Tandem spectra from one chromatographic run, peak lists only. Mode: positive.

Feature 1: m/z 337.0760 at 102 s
	111.0804 | 14
	123.0794 | 12
	167.9881 | 12
	173.0491 | 18
	188.9046 | 17
	217.0010 | 13
	267.1030 | 19
	281.0553 | 12
	335.1549 | 12
	337.0800 | 100

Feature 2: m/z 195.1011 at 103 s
	117.0367 | 15
	123.0407 | 15
	131.0025 | 16
	136.0478 | 14
	137.0561 | 30
	137.0964 | 14
	147.0090 | 18
	154.0808 | 15
	186.9717 | 16
	195.1026 | 100

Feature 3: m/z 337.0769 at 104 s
	109.1048 | 9
	198.9919 | 10
	225.0459 | 9
	226.0618 | 9
	279.9469 | 14
	282.9865 | 9
	295.0435 | 10
	331.1164 | 24
	335.1917 | 16
	337.0752 | 100

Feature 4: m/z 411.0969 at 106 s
	150.0460 | 7
	187.0415 | 7
	221.1259 | 9
	224.0628 | 10
	237.1117 | 9
	283.0442 | 9
	303.2781 | 7
	359.2445 | 8
	394.9438 | 7
	411.0972 | 100

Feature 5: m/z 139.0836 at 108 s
	76.9987 | 17
	81.0701 | 11
	82.0296 | 12
	96.0682 | 14
	99.0296 | 14
	107.0627 | 15
	109.0207 | 14
	110.0896 | 14
	121.0740 | 19
	139.0822 | 100

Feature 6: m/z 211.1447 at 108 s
	86.0964 | 21
	98.0602 | 7
	125.9834 | 7
	138.1265 | 7
	143.9980 | 15
	151.0364 | 9
	153.0900 | 7
	155.9776 | 7
	183.1531 | 19
	211.1467 | 100

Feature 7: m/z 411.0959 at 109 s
	84.9597 | 7
	93.0687 | 8
	114.9549 | 5
	125.1317 | 6
	196.1062 | 5
	207.0328 | 9
	224.0692 | 7
	228.0449 | 7
	370.9833 | 7
	411.0972 | 100

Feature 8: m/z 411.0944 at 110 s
	153.0050 | 4
	209.0107 | 4
	223.0980 | 4
	241.0729 | 4
	253.1385 | 4
	335.0774 | 4
	343.1610 | 4
	347.8748 | 4
	369.0089 | 3
	411.0989 | 100

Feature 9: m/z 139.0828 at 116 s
	79.0210 | 56
	97.9914 | 48
	98.9570 | 47
	99.0793 | 100
	108.0706 | 39
	109.0763 | 92
	111.0997 | 65
	111.9695 | 74
	113.0358 | 48
	130.0637 | 61

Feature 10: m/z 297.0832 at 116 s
	111.0442 | 42
	192.9760 | 57
	225.0451 | 41
	237.1038 | 61
	257.2470 | 42
	265.0186 | 46
	267.0004 | 91
	267.9958 | 42
	281.0497 | 100
	295.1565 | 89

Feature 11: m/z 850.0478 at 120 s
	212.9141 | 7
	228.9135 | 11
	245.9352 | 11
	248.9185 | 6
	563.9613 | 5
	675.9830 | 10
	807.9975 | 100
	809.0013 | 26
	810.0023 | 6
	850.0567 | 8

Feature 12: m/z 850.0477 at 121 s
	164.9572 | 8
	212.9178 | 7
	227.9245 | 6
	229.9266 | 7
	238.9601 | 9
	563.9752 | 10
	675.9796 | 10
	808.0010 | 100
	809.0200 | 10
	850.0394 | 11

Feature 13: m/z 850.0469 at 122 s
	167.9376 | 9
	175.9892 | 10
	227.9276 | 15
	228.9119 | 11
	236.9584 | 10
	563.9595 | 9
	675.9948 | 11
	807.9964 | 100
	809.0012 | 20
	850.0397 | 18

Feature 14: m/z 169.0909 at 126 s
	82.0707 | 19
	109.0646 | 100
	116.9300 | 23
	123.0794 | 69
	124.9904 | 21
	128.0367 | 20
	135.1207 | 21
	136.0526 | 23
	148.0347 | 20
	151.0749 | 20

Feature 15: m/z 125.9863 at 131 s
	84.9597 | 100
	97.0640 | 5
	102.9498 | 4
	102.9702 | 8
	104.0340 | 6
	107.0583 | 5
	108.0408 | 3
	109.0287 | 5
	115.0488 | 4
	116.0500 | 4

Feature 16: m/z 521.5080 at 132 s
	95.0096 | 41
	175.9889 | 21
	290.3582 | 18
	350.9069 | 18
	431.1816 | 20
	431.9814 | 19
	442.4881 | 100
	451.4909 | 43
	477.1206 | 17
	498.4923 | 84

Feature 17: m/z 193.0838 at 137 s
	121.0288 | 21
	123.0406 | 24
	124.0077 | 25
	133.0657 | 26
	135.0433 | 100
	138.0715 | 30
	148.1184 | 24
	152.1711 | 29
	170.0352 | 20
	193.0857 | 84

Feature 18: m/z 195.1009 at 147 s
	83.0578 | 31
	106.0293 | 26
	122.0339 | 23
	135.0451 | 35
	153.1308 | 25
	154.0806 | 36
	170.1363 | 23
	179.0387 | 23
	188.9217 | 22
	195.1047 | 100

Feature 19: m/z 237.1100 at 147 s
	84.0794 | 12
	89.0566 | 11
	96.9400 | 13
	97.0653 | 13
	99.0434 | 12
	130.0424 | 16
	131.0844 | 11
	157.0852 | 16
	205.0034 | 11
	237.1122 | 100

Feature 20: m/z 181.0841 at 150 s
	113.9648 | 22
	123.0399 | 41
	123.0786 | 34
	133.0656 | 18
	141.9602 | 78
	153.1412 | 36
	157.0142 | 19
	159.9653 | 19
	165.0903 | 21
	181.0861 | 100

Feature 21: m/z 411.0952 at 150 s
	85.0833 | 12
	195.0902 | 6
	198.9427 | 7
	214.9832 | 7
	227.0411 | 6
	249.8607 | 8
	299.0445 | 6
	364.9813 | 7
	387.9668 | 7
	411.0951 | 100

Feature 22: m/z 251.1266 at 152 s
	84.9616 | 15
	121.1033 | 16
	129.0258 | 15
	132.9847 | 14
	147.1231 | 17
	159.9489 | 15
	192.1101 | 14
	193.1191 | 29
	211.1429 | 18
	251.1264 | 100

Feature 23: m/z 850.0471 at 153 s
	185.9477 | 8
	212.9186 | 5
	227.9250 | 5
	299.9249 | 7
	346.9224 | 5
	459.8330 | 5
	563.9611 | 9
	807.9984 | 100
	809.0032 | 26
	850.0535 | 20

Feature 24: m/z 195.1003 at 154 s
	97.0621 | 40
	107.0461 | 28
	135.0445 | 100
	151.9578 | 23
	152.0863 | 26
	154.0774 | 41
	166.1054 | 24
	177.1003 | 28
	179.1175 | 24
	183.0064 | 35

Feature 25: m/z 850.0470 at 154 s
	227.9269 | 11
	228.9081 | 9
	245.9366 | 11
	246.9229 | 6
	250.9180 | 7
	337.9445 | 6
	675.9814 | 8
	808.0009 | 100
	809.0038 | 20
	850.0499 | 8

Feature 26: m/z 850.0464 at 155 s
	228.9112 | 9
	254.9690 | 5
	319.9306 | 7
	451.9488 | 6
	472.6553 | 5
	563.9734 | 5
	675.9916 | 13
	808.0032 | 100
	809.0068 | 14
	850.0517 | 9

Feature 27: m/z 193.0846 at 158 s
	101.9477 | 21
	107.0556 | 20
	121.1027 | 33
	123.0401 | 20
	135.0429 | 71
	145.9850 | 20
	150.0476 | 28
	151.0744 | 20
	151.1095 | 25
	193.0870 | 100

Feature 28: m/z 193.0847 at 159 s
	91.0526 | 8
	98.9805 | 8
	117.0688 | 9
	131.0692 | 8
	135.0474 | 11
	156.0643 | 11
	157.0616 | 8
	172.1287 | 16
	177.1013 | 10
	193.0824 | 100

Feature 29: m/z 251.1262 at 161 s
	115.0732 | 18
	135.0810 | 16
	158.0988 | 13
	165.0896 | 14
	169.0210 | 25
	170.0598 | 17
	205.0821 | 17
	210.9368 | 13
	246.1687 | 18
	251.1235 | 100

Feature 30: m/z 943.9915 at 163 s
	129.1042 | 14
	210.9948 | 9
	227.1395 | 8
	257.2097 | 8
	293.1343 | 8
	378.7891 | 8
	453.8518 | 8
	506.4818 | 10
	692.6270 | 9
	943.9832 | 100

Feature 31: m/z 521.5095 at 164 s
	232.9185 | 15
	395.4861 | 73
	442.4875 | 65
	442.9850 | 30
	451.4849 | 39
	451.9942 | 46
	489.4836 | 18
	498.4892 | 100
	498.9963 | 30
	507.4990 | 88

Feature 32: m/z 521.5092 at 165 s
	83.0455 | 28
	229.9223 | 29
	386.4745 | 36
	395.4869 | 43
	404.4836 | 29
	442.4901 | 47
	451.4924 | 84
	451.9968 | 28
	498.4939 | 100
	507.4994 | 55

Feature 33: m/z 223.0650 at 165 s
	144.9894 | 36
	159.9673 | 37
	163.0769 | 23
	190.9994 | 26
	199.9883 | 21
	207.0274 | 54
	207.0553 | 32
	209.0127 | 55
	221.0740 | 24
	223.0630 | 100

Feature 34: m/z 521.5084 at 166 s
	110.0728 | 21
	175.9908 | 17
	327.0921 | 17
	349.0151 | 16
	442.4785 | 29
	451.4931 | 42
	453.9992 | 17
	498.4921 | 100
	499.0026 | 20
	507.4950 | 34

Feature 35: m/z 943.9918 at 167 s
	138.9698 | 9
	262.8574 | 7
	300.0709 | 7
	414.3076 | 7
	572.9901 | 7
	766.9683 | 7
	808.4215 | 9
	907.2131 | 7
	941.4894 | 10
	943.9901 | 100

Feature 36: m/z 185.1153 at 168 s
	122.0664 | 7
	126.1013 | 9
	142.9655 | 8
	145.1036 | 28
	146.1070 | 10
	160.9882 | 8
	163.1158 | 61
	164.1166 | 7
	172.9720 | 8
	185.1167 | 100

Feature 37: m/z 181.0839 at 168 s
	122.0925 | 66
	123.0407 | 54
	125.0956 | 68
	127.0528 | 49
	130.9985 | 61
	131.9749 | 62
	139.1207 | 55
	141.9594 | 90
	142.0192 | 51
	159.9722 | 100

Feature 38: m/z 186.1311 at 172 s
	75.0251 | 18
	79.0132 | 17
	113.1201 | 17
	127.0922 | 27
	128.0959 | 24
	129.0887 | 16
	145.1043 | 76
	163.1134 | 100
	164.1195 | 20
	182.1249 | 36

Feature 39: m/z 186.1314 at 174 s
	109.0627 | 16
	127.0937 | 43
	145.1060 | 50
	146.1069 | 8
	155.0705 | 12
	163.1166 | 100
	163.9468 | 8
	164.1212 | 19
	165.1115 | 14
	181.1300 | 27

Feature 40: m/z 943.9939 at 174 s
	137.0569 | 7
	245.9898 | 12
	264.0775 | 8
	338.1531 | 10
	355.9453 | 9
	414.0475 | 9
	546.5082 | 8
	566.9967 | 8
	854.1807 | 7
	943.9973 | 100

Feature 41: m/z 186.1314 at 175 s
	75.0264 | 26
	77.0039 | 17
	84.9601 | 14
	121.0685 | 14
	127.0944 | 38
	143.9954 | 21
	145.1060 | 45
	162.0113 | 14
	163.1156 | 100
	164.1162 | 26

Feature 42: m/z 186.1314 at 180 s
	75.0249 | 22
	77.0050 | 14
	89.0424 | 13
	97.9870 | 11
	98.9766 | 13
	127.0778 | 10
	127.0934 | 27
	145.1042 | 73
	163.1167 | 100
	164.1162 | 20

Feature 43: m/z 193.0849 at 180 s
	98.9915 | 59
	116.9669 | 47
	125.9633 | 43
	128.0289 | 41
	131.0398 | 100
	132.0461 | 47
	135.0442 | 78
	150.9353 | 55
	157.1010 | 52
	170.9601 | 59

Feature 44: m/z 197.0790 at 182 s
	85.0622 | 59
	89.0142 | 59
	115.9593 | 88
	127.0856 | 59
	139.0043 | 70
	153.0207 | 68
	153.0701 | 61
	186.0323 | 100
	195.0376 | 59
	197.0786 | 92

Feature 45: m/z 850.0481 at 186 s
	112.9905 | 8
	228.9132 | 11
	290.9296 | 8
	339.9514 | 7
	563.9638 | 11
	675.9798 | 9
	695.9797 | 8
	808.0018 | 100
	809.0084 | 37
	850.0439 | 11

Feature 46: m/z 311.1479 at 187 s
	95.0845 | 33
	123.0396 | 27
	137.0535 | 37
	139.0041 | 27
	233.1137 | 25
	257.0603 | 25
	301.1016 | 23
	309.1305 | 100
	309.1755 | 41
	311.1448 | 87

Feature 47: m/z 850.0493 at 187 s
	212.9120 | 11
	227.9282 | 25
	245.9390 | 8
	319.9332 | 10
	339.9449 | 11
	563.9749 | 13
	675.9808 | 15
	807.9998 | 100
	809.0073 | 28
	850.0462 | 11

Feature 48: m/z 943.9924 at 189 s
	157.0217 | 15
	181.9799 | 15
	192.8784 | 17
	214.0765 | 16
	265.0783 | 16
	298.2200 | 17
	514.1266 | 19
	576.4996 | 17
	701.2307 | 20
	943.9933 | 100

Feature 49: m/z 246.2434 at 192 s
	124.0977 | 13
	137.0573 | 13
	161.0142 | 12
	169.0974 | 13
	180.0211 | 13
	205.0941 | 20
	210.0168 | 15
	228.2301 | 13
	241.0804 | 14
	246.2466 | 100

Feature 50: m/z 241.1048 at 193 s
	96.9949 | 8
	100.0756 | 12
	113.0560 | 9
	123.1300 | 9
	139.0064 | 9
	166.0733 | 8
	180.1077 | 17
	208.0152 | 10
	232.0809 | 9
	241.1046 | 100

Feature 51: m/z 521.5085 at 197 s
	155.9908 | 22
	227.0622 | 26
	340.0363 | 23
	380.9854 | 21
	404.4890 | 37
	424.4968 | 27
	442.4927 | 75
	498.4882 | 76
	498.9881 | 52
	507.4965 | 100

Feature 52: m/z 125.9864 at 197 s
	81.0686 | 7
	84.9590 | 100
	104.0149 | 10

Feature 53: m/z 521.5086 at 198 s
	157.0546 | 33
	167.0664 | 34
	229.9229 | 40
	307.1535 | 30
	395.4821 | 63
	442.4839 | 83
	451.4942 | 51
	498.4892 | 65
	498.9973 | 36
	507.4965 | 100

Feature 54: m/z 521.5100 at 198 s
	139.0069 | 27
	213.0406 | 24
	386.4770 | 22
	395.4854 | 31
	404.4934 | 21
	442.4842 | 61
	480.4814 | 34
	498.4914 | 100
	498.9846 | 31
	507.4958 | 100

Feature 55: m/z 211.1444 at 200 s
	84.9580 | 8
	98.0593 | 34
	111.0815 | 8
	117.0235 | 10
	143.9977 | 8
	156.9540 | 9
	165.0893 | 12
	192.1022 | 9
	195.1370 | 8
	211.1461 | 100

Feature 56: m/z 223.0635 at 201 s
	91.0543 | 10
	98.9838 | 6
	123.0799 | 18
	149.0222 | 100
	152.0582 | 8
	155.9732 | 8
	165.0534 | 8
	192.0033 | 8
	209.0112 | 8
	210.0090 | 7

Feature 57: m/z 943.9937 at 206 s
	82.9416 | 14
	123.0390 | 14
	139.0129 | 18
	164.1092 | 14
	381.4549 | 15
	397.0306 | 16
	433.8324 | 14
	707.0155 | 14
	710.0880 | 15
	943.9871 | 100

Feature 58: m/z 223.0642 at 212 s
	130.0464 | 11
	158.9713 | 12
	175.9754 | 11
	191.0016 | 39
	192.0006 | 14
	200.9651 | 11
	207.0343 | 82
	209.0130 | 28
	210.0151 | 19
	223.0658 | 100

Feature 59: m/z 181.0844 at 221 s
	123.0830 | 62
	125.0628 | 21
	130.0280 | 22
	141.9599 | 76
	151.0477 | 18
	153.1411 | 30
	155.1022 | 18
	158.0250 | 23
	159.9720 | 29
	181.0858 | 100

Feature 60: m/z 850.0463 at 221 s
	154.9982 | 9
	164.9562 | 10
	228.9069 | 12
	248.9191 | 11
	451.9510 | 11
	563.9721 | 8
	675.9817 | 17
	808.0023 | 100
	809.0020 | 14
	850.0375 | 12

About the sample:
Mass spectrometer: maXis
Study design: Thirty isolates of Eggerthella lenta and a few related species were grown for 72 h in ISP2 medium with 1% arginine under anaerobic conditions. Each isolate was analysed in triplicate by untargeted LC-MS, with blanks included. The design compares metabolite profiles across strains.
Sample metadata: method: maXis; run type: blank
Title: UCSF E lenta cultures of 30 isolates
Repository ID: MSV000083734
